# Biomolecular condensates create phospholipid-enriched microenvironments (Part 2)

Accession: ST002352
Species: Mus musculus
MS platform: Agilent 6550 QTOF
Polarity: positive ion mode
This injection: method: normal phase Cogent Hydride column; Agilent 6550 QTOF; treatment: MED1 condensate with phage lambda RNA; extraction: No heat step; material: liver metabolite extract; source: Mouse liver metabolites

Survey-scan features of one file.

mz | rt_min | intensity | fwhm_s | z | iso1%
234.1 | 10.13 | 1.6e5 | 13 | - | -
217.1 | 10.15 | 4.4e5 | 6 | 1 | 11
636.1 | 10.15 | 1.1e5 | 7 | - | -
345.1 | 10.15 | 4.7e4 | 7 | - | -
90.1 | 10.17 | 5.7e5 | 8 | 1 | 4
44.0 | 10.17 | 1.8e5 | 7 | - | -
346.0 | 10.18 | 2.4e5 | 6 | 1 | 12
637.1 | 10.18 | 1.4e5 | 7 | - | -
252.1 | 10.18 | 4.1e4 | 9 | - | -
118.1 | 10.20 | 5.5e4 | 12 | - | -
638.1 | 10.22 | 1.7e5 | 8 | 1 | 22
143.1 | 10.28 | 8.6e4 | 13 | - | -
127.1 | 10.30 | 3.2e5 | 7 | - | -
607.2 | 10.40 | 6.0e5 | 6 | 1 | 36
315.1 | 10.40 | 2.4e5 | 8 | 1 | 23
899.2 | 10.40 | 7.7e4 | 5 | - | -
147.1 | 10.46 | 5.7e5 | 10 | 1 | 6
130.0 | 10.46 | 2.4e5 | 10 | - | -
385.1 | 10.50 | 4.6e4 | 15 | - | -
332.6 | 10.53 | 9.1e4 | 7 | - | -
233.1 | 10.53 | 6.7e4 | 32 | - | -
664.1 | 10.55 | 5.0e5 | 9 | 1 | 25
520.3 | 10.55 | 1.0e5 | 8 | 1 | 31
568.3 | 10.56 | 8.1e4 | 9 | 1 | 33
162.1 | 10.58 | 6.0e4 | 9 | - | -
307.1 | 10.60 | 4.4e6 | 13 | 1 | 12
189.1 | 10.60 | 2.7e5 | 34 | 1 | 9
217.1 | 10.60 | 5.7e4 | 9 | - | -
187.1 | 10.61 | 1.1e5 | 16 | - | -
118.1 | 10.61 | 4.5e4 | 13 | - | -
371.1 | 10.63 | 1.4e5 | 34 | - | -
331.1 | 10.63 | 1.2e5 | 47 | - | -
159.1 | 10.63 | 4.4e4 | 15 | - | -
222.1 | 10.63 | 3.8e4 | 10 | - | -
235.1 | 10.65 | 2.0e5 | 15 | - | -
544.3 | 10.65 | 1.1e5 | 9 | 1 | 32
602.3 | 10.65 | 4.6e4 | 5 | - | -
426.4 | 10.65 | 4.2e4 | 5 | - | -
524.4 | 10.66 | 4.0e5 | 8 | 1 | 28
180.1 | 10.66 | 6.3e4 | 7 | - | -
198.1 | 10.68 | 7.3e4 | 7 | - | -
522.4 | 10.70 | 1.2e5 | 9 | 1 | 26
230.1 | 10.71 | 4.2e5 | 8 | 1 | 12
234.1 | 10.73 | 2.5e5 | 9 | - | -
247.1 | 10.73 | 1.3e5 | 73 | - | -
496.3 | 10.81 | 2.1e5 | 10 | 1 | 26
624.1 | 10.86 | 5.4e4 | 14 | - | -
916.2 | 10.86 | 4.7e4 | 13 | - | -
116.1 | 10.88 | 9.6e4 | 9 | - | -
274.3 | 10.94 | 8.3e4 | 6 | - | -
160.1 | 10.98 | 4.5e5 | 69 | - | -
293.1 | 11.01 | 2.4e7 | 86 | 1 | 23
296.1 | 11.03 | 9.1e4 | 68 | - | -
623.1 | 11.09 | 3.8e5 | 8 | 1 | 23
915.2 | 11.09 | 1.9e5 | 7 | 1 | 38
331.1 | 11.11 | 1.5e5 | 37 | - | -
857.2 | 11.11 | 8.7e4 | 6 | 1 | 36
235.1 | 11.13 | 8.1e6 | 8 | 1 | 8
217.1 | 11.14 | 5.6e4 | 11 | - | -
130.2 | 11.16 | 3.6e4 | 6 | - | -
185.2 | 11.18 | 6.7e4 | 9 | - | -
153.1 | 11.19 | 3.9e4 | 9 | - | -
316.2 | 11.19 | 3.9e4 | 4 | - | -
132.1 | 11.21 | 1.6e6 | 7 | 1 | 5
222.1 | 11.24 | 4.0e4 | 27 | - | -
348.1 | 11.26 | 7.3e5 | 9 | 1 | 12
139.1 | 11.26 | 1.1e5 | 13 | - | -
189.1 | 11.28 | 2.2e5 | 25 | - | -
143.1 | 11.28 | 6.8e4 | 27 | - | -
141.1 | 11.29 | 4.9e4 | 6 | - | -
235.2 | 11.31 | 6.0e5 | 10 | 1 | 15
254.2 | 11.31 | 6.8e4 | 10 | - | -
104.1 | 11.32 | 3.1e5 | 10 | - | -
292.1 | 11.32 | 2.7e5 | 31 | - | -
171.1 | 11.32 | 6.6e4 | 12 | - | -
307.1 | 11.34 | 2.2e6 | 26 | 1 | 12
233.1 | 11.34 | 5.5e4 | 27 | - | -
125.1 | 11.38 | 5.5e4 | 11 | - | -
249.1 | 11.39 | 1.2e6 | 8 | 1 | 11
240.2 | 11.41 | 7.7e4 | 10 | - | -
187.1 | 11.44 | 5.7e6 | 10 | 1 | 7
210.1 | 11.47 | 6.5e5 | 8 | 1 | 10
125.1 | 11.47 | 1.5e5 | 7 | - | -
201.1 | 11.47 | 5.4e4 | 16 | - | -
157.1 | 11.49 | 6.1e4 | 13 | - | -
127.1 | 11.49 | 6.0e4 | 9 | - | -
226.2 | 11.51 | 3.5e5 | 8 | 1 | 16
122.1 | 11.51 | 2.9e5 | 8 | - | -
307.6 | 11.51 | 3.6e4 | 9 | - | -
613.2 | 11.52 | 6.0e5 | 10 | 1 | 25
352.1 | 11.52 | 2.6e5 | 8 | 1 | 12
239.2 | 11.52 | 9.6e4 | 8 | - | -
60.1 | 11.52 | 8.6e4 | 8 | - | -
166.1 | 11.56 | 6.1e4 | 7 | - | -
143.1 | 11.57 | 4.0e5 | 8 | 1 | 9
138.1 | 11.57 | 2.1e5 | 7 | - | -
288.2 | 11.57 | 2.1e5 | 7 | 1 | 17
212.2 | 11.59 | 1.4e5 | 7 | 1 | 15
124.1 | 11.61 | 6.5e5 | 7 | - | -
111.1 | 11.61 | 2.2e5 | 9 | - | -
720.1 | 11.61 | 3.7e4 | 7 | - | -
102.1 | 11.62 | 2.4e5 | 7 | - | -
190.2 | 11.62 | 1.5e5 | 5 | - | -
235.2 | 11.62 | 1.4e5 | 5 | - | -
428.0 | 11.62 | 8.4e4 | 10 | - | -
216.1 | 11.64 | 6.6e4 | 8 | - | -
97.1 | 11.64 | 6.3e4 | 10 | - | -
139.1 | 11.66 | 5.1e4 | 10 | - | -
177.1 | 11.71 | 6.6e4 | 9 | - | -
118.1 | 11.72 | 1.6e7 | 16 | 1 | 5
176.1 | 11.72 | 2.4e6 | 14 | 1 | 8
315.1 | 11.72 | 4.7e5 | 12 | 1 | 12
122.1 | 11.72 | 1.1e5 | 6 | - | -
629.2 | 11.74 | 4.9e4 | 8 | - | -
351.2 | 11.76 | 1.3e6 | 88 | 1 | 15
337.9 | 11.85 | 4.8e4 | 9 | - | -
191.1 | 11.89 | 1.3e5 | 8 | 1 | 9
367.1 | 11.90 | 2.4e5 | 75 | 1 | 9
59.1 | 11.92 | 2.7e5 | 123 | - | -
115.1 | 11.95 | 3.9e4 | 9 | - | -
277.1 | 11.97 | 7.1e4 | 7 | - | -
205.1 | 12.00 | 5.8e4 | 8 | - | -
158.1 | 12.05 | 4.8e5 | 11 | 1 | 10
216.2 | 12.05 | 4.7e4 | 12 | - | -
144.1 | 12.09 | 1.4e6 | 10 | 1 | 7
202.2 | 12.09 | 1.4e5 | 10 | 1 | 13
156.1 | 12.09 | 1.4e5 | 9 | - | -
138.1 | 12.10 | 1.4e5 | 11 | 1 | 10
260.2 | 12.12 | 6.8e5 | 10 | 1 | 16
191.1 | 12.23 | 2.6e5 | 9 | 1 | 8
143.1 | 12.23 | 6.3e4 | 18 | - | -
365.2 | 12.47 | 1.1e5 | 117 | 1 | 17
177.1 | 12.57 | 1.6e6 | 8 | 1 | 6
173.1 | 12.57 | 1.2e5 | 56 | - | -
102.1 | 12.57 | 3.7e4 | 10 | - | -
246.2 | 12.58 | 2.4e5 | 14 | 1 | 10
247.2 | 12.65 | 1.2e5 | 13 | 1 | 14
205.1 | 12.70 | 1.9e5 | 8 | 1 | 9
186.1 | 12.76 | 1.4e5 | 11 | - | -
248.1 | 12.90 | 8.4e4 | 9 | - | -
232.2 | 13.13 | 2.7e6 | 11 | 1 | 11
129.1 | 13.13 | 1.0e6 | 16 | 1 | 6
276.2 | 13.14 | 6.5e4 | 10 | - | -
489.1 | 13.46 | 6.7e4 | 9 | - | -
224.1 | 13.67 | 5.6e5 | 22 | 1 | 14
306.2 | 13.72 | 1.3e5 | 10 | - | -
261.1 | 13.77 | 3.5e5 | 9 | 1 | 17
262.1 | 13.77 | 9.0e4 | 9 | - | -
218.1 | 13.81 | 6.1e5 | 11 | 1 | 12
290.2 | 13.86 | 6.3e4 | 9 | - | -
194.1 | 13.86 | 4.8e4 | 19 | - | -
276.1 | 13.87 | 1.7e5 | 9 | - | -
118.1 | 13.96 | 4.7e5 | 14 | 1 | 6
100.1 | 13.96 | 3.7e4 | 9 | - | -
276.2 | 13.97 | 5.4e4 | 11 | - | -
262.2 | 14.12 | 4.5e4 | 10 | - | -
190.1 | 14.29 | 4.3e4 | 218 | - | -
248.1 | 14.32 | 6.2e5 | 11 | 1 | 13
371.1 | 14.32 | 1.5e5 | 262 | 1 | 17
249.1 | 14.34 | 4.3e4 | 282 | - | -
385.1 | 14.34 | 3.7e4 | 209 | - | -
204.1 | 14.50 | 5.1e6 | 11 | 1 | 9
141.1 | 14.68 | 1.3e5 | 16 | - | -
189.1 | 14.77 | 4.9e5 | 219 | - | -
131.1 | 14.77 | 6.3e4 | 212 | - | -
162.1 | 15.15 | 7.0e6 | 12 | 1 | 6
147.1 | 15.24 | 6.6e4 | 16 | - | -
258.1 | 15.33 | 3.6e6 | 11 | 1 | 8
336.1 | 15.33 | 4.2e5 | 11 | 1 | 13
362.1 | 15.33 | 9.1e4 | 11 | - | -
247.1 | 15.64 | 1.3e5 | 298 | - | -
308.1 | 15.99 | 6.9e5 | 322 | - | -
307.1 | 16.45 | 5.9e6 | 317 | - | -
132.1 | 16.45 | 1.1e5 | 336 | - | -
119.1 | 16.47 | 3.7e4 | 19 | - | -
309.1 | 16.57 | 1.3e5 | 308 | - | -
235.1 | 16.88 | 4.7e5 | 284 | 1 | 10
160.1 | 17.03 | 3.0e5 | 332 | - | -
294.1 | 17.23 | 3.5e6 | 332 | - | -
292.1 | 17.31 | 4.8e5 | 368 | - | -
296.1 | 17.33 | 6.2e4 | 330 | - | -
295.1 | 17.50 | 5.6e5 | 336 | - | -
930.2 | 17.66 | 5.0e4 | 59 | - | -
638.1 | 17.74 | 5.9e4 | 54 | - | -
346.0 | 17.76 | 2.8e5 | 47 | - | -
347.0 | 17.86 | 3.9e4 | 42 | - | -
146.1 | 18.22 | 9.1e4 | 17 | - | -
133.1 | 18.37 | 1.1e5 | 22 | - | -
147.1 | 18.41 | 1.2e5 | 26 | - | -
367.1 | 19.23 | 1.7e5 | 176 | - | -
337.1 | 19.23 | 5.5e4 | 54 | - | -
314.1 | 19.30 | 2.3e5 | 88 | - | -
160.1 | 19.35 | 4.5e5 | 21 | 1 | 10
315.1 | 19.45 | 9.4e6 | 110 | 1 | 10
329.1 | 19.45 | 1.2e6 | 88 | 1 | 12
317.1 | 19.55 | 1.9e5 | 110 | - | -
184.1 | 19.66 | 1.5e5 | 16 | - | -
317.1 | 20.64 | 8.7e4 | 5 | - | -
317.1 | 20.74 | 8.1e4 | 15 | - | -
317.1 | 20.97 | 6.8e4 | 7 | - | -
